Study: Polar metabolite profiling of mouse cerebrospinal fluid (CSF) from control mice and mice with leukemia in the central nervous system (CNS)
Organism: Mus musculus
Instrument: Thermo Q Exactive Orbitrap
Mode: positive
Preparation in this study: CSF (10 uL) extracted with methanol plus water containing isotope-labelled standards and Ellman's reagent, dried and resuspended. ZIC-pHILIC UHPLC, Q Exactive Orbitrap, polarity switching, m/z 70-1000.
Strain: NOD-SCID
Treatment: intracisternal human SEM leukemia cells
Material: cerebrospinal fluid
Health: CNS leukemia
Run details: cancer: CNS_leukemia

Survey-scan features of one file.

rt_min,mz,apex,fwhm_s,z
8.41,225.048,5.7e6,11,1
8.47,185.055,1.2e8,16,1
8.49,203.066,3.7e8,16,1
8.49,167.045,5.0e7,14,1
8.49,137.034,3.0e7,14,1
8.49,102.055,2.9e7,21,-
8.49,187.071,1.2e7,13,1
8.49,276.143,5.9e6,13,1
8.49,139.050,4.7e6,16,-
8.49,121.039,4.6e6,14,-
8.49,259.092,4.5e6,16,1
8.52,214.071,3.6e7,13,1
8.52,155.045,2.0e7,17,1
8.52,294.081,4.5e6,70,-
8.55,217.081,1.2e8,11,1
8.55,178.071,7.7e6,22,1
8.55,83.060,5.6e6,103,-
8.55,184.108,2.9e6,32,-
8.57,236.076,1.3e7,14,1
8.57,293.097,9.9e6,29,1
8.57,190.071,5.4e6,25,-
8.57,199.071,5.1e6,11,1
8.57,276.071,3.1e6,25,-
8.57,298.093,2.9e6,14,-
8.60,120.065,9.5e7,14,1
8.60,219.097,5.2e7,16,1
8.60,104.070,1.1e7,17,1
8.60,204.086,9.3e6,17,1
8.60,164.055,8.9e6,21,-
8.60,232.081,7.7e6,56,1
8.60,234.097,6.9e6,43,-
8.60,262.128,5.2e6,13,1
8.60,143.045,5.0e6,10,-
8.60,262.091,4.0e6,29,1
8.62,102.055,4.2e7,22,-
8.62,167.081,1.4e7,97,1
8.62,84.044,5.1e6,21,-
8.62,186.076,4.5e6,19,-
8.65,206.102,2.9e6,16,-
8.68,212.055,1.1e7,10,1
8.68,221.113,6.9e6,16,1
8.68,191.102,4.1e6,14,-
8.70,192.050,1.3e8,16,1
8.70,212.095,4.2e7,22,-
8.70,250.091,2.1e7,25,1
8.70,202.034,9.0e6,14,1
8.70,220.081,7.6e6,35,1
8.70,248.112,6.8e6,13,-
8.70,156.029,4.6e6,21,-
8.70,263.087,4.5e6,19,1
8.70,280.102,4.1e6,29,1
8.70,173.055,4.1e6,21,-
8.70,304.113,3.7e6,11,-
8.70,146.045,3.2e6,22,-
8.73,238.092,1.2e7,30,1
8.73,191.066,4.1e6,24,-
8.73,351.157,3.2e6,16,1
8.76,265.102,5.5e6,14,1
8.76,147.028,3.2e6,10,-
8.78,120.065,7.2e7,13,-
8.78,132.070,8.2e6,17,-
8.78,149.071,3.2e6,134,-
8.78,213.098,2.8e6,24,-
8.81,274.091,6.4e6,19,1
8.81,332.095,5.1e6,14,1
8.81,74.060,4.7e6,10,-
8.81,107.065,3.1e6,11,-
8.84,132.077,2.3e9,8,1
8.84,156.077,7.5e7,11,1
8.84,114.066,2.1e7,11,1
8.84,125.076,2.0e7,11,-
8.84,118.079,1.5e7,6,-
8.84,713.065,9.8e6,11,-
8.84,110.071,9.1e6,10,1
8.84,266.086,7.1e6,22,-
8.84,144.982,7.0e6,27,-
8.84,292.102,6.3e6,30,1
8.84,338.049,4.1e6,11,-
8.84,255.145,4.0e6,11,1
8.84,146.980,3.9e6,25,-
8.84,340.046,3.5e6,10,-
8.84,115.050,3.4e6,11,-
8.84,444.056,3.0e6,10,-
8.84,260.076,2.8e6,55,-
8.86,165.088,8.3e7,13,-
8.86,90.055,6.6e7,16,1
8.86,133.074,2.3e7,13,1
8.86,132.081,1.5e7,6,-
8.86,310.112,1.2e7,13,1
8.86,715.062,9.2e6,11,-
8.86,711.068,8.7e6,11,1
8.86,132.083,5.9e6,14,-
8.86,709.071,4.8e6,11,-
8.86,717.059,4.7e6,11,-
8.86,132.085,4.4e6,10,-
8.86,164.084,3.3e6,11,-
8.86,446.052,3.3e6,13,-
8.86,499.056,3.0e6,11,-
8.89,258.109,4.1e7,14,1
8.89,111.055,5.6e6,41,-
8.89,132.037,4.9e6,6,-
8.89,132.118,4.4e6,10,-
8.89,159.076,3.0e6,17,-
8.92,233.076,5.9e7,13,1
8.92,441.162,4.0e7,16,1
8.92,215.066,9.2e6,16,1
8.92,154.097,4.2e6,19,-
8.92,197.055,3.0e6,16,-
8.99,94.062,2.8e6,14,-
9.02,336.089,2.0e7,14,1
9.02,194.066,1.2e7,19,1
9.02,268.102,1.1e7,24,1
9.02,208.081,7.2e6,38,-
9.02,333.085,6.7e6,16,-
9.02,129.066,6.4e6,19,-
9.02,217.129,3.9e6,21,1
9.02,430.108,3.7e6,19,1
9.02,296.097,3.0e6,14,-
9.05,203.102,7.6e6,8,1
9.05,173.092,4.2e6,6,-
9.05,282.118,3.2e6,48,1
9.05,261.057,2.7e6,10,-
9.07,173.055,2.7e6,11,-
9.10,247.092,2.1e7,13,1
9.10,224.076,6.3e6,10,1
9.10,144.065,6.2e6,25,-
9.10,408.113,3.0e6,19,1
9.15,126.055,4.5e6,65,1
9.18,146.081,3.9e6,25,-
9.18,157.170,3.0e6,72,1
9.18,229.118,3.0e6,16,-
9.21,169.097,3.1e6,65,1
9.21,130.044,3.0e6,10,-
9.23,147.082,4.2e6,17,-
9.23,147.069,3.5e6,14,-
9.23,130.055,3.4e6,17,-
9.26,147.076,5.9e8,16,1
9.26,130.050,4.7e8,16,1
9.26,84.044,2.4e7,16,1
9.26,171.076,2.3e7,17,1
9.26,101.071,1.0e7,17,1
9.29,102.055,1.6e7,46,-
9.29,113.107,6.3e6,21,-
9.29,147.070,4.6e6,14,-
9.29,148.073,4.4e6,16,-
9.31,147.081,3.2e6,11,-
9.34,126.022,2.1e7,14,1
9.34,236.076,3.1e6,14,-
9.34,130.045,2.9e6,17,-
9.44,261.144,3.2e6,13,1
9.44,176.103,2.9e6,14,-
9.47,74.096,3.8e7,10,-
9.50,180.086,2.5e7,16,1
9.50,144.065,1.6e7,19,1
9.50,106.050,8.9e6,22,1
9.52,162.076,8.7e7,18,1
9.55,191.066,4.7e6,18,1
9.58,263.087,2.9e7,14,1
9.58,227.113,1.1e7,14,1
9.60,347.071,5.6e6,24,-
9.60,83.060,4.5e6,243,-
9.63,74.096,4.1e7,10,-
9.63,256.092,7.9e6,11,1
9.63,190.071,7.2e6,13,1
9.63,257.076,5.8e6,33,1
9.63,233.076,2.9e6,24,-
9.68,250.092,6.0e6,18,1
9.68,294.081,5.2e6,16,1
9.68,238.092,2.8e6,75,1
9.71,290.097,3.2e6,13,1
9.71,118.061,2.7e6,13,-
9.74,384.114,7.9e6,13,1
9.76,198.051,4.8e6,14,1
9.79,74.096,4.1e7,26,-
9.87,176.103,2.5e7,14,1
9.87,159.076,2.0e7,14,1
9.87,154.074,1.4e7,13,-
9.87,136.063,3.7e6,13,-
9.92,241.129,2.5e7,14,1
9.92,156.077,2.1e7,14,1
9.92,136.060,1.8e7,16,1
9.98,184.073,3.7e7,18,1
10.00,328.123,7.0e6,24,1
10.00,329.061,3.0e6,22,1
10.03,74.096,3.5e7,10,-
10.03,321.092,5.7e6,14,1
10.03,322.112,5.7e6,32,-
10.03,419.081,3.1e6,16,1
10.06,508.072,1.0e7,14,1
10.06,505.068,3.6e6,14,1
10.06,275.087,3.3e6,41,1
10.08,277.055,1.4e7,16,1
10.08,200.055,8.1e6,21,1
10.16,148.060,1.8e7,35,-
10.16,120.065,1.2e7,11,-
10.16,293.097,8.2e6,18,1
10.19,205.082,1.2e7,16,1
10.19,232.129,1.1e7,13,1
10.19,168.075,3.0e6,27,-
10.27,166.071,3.0e8,27,1
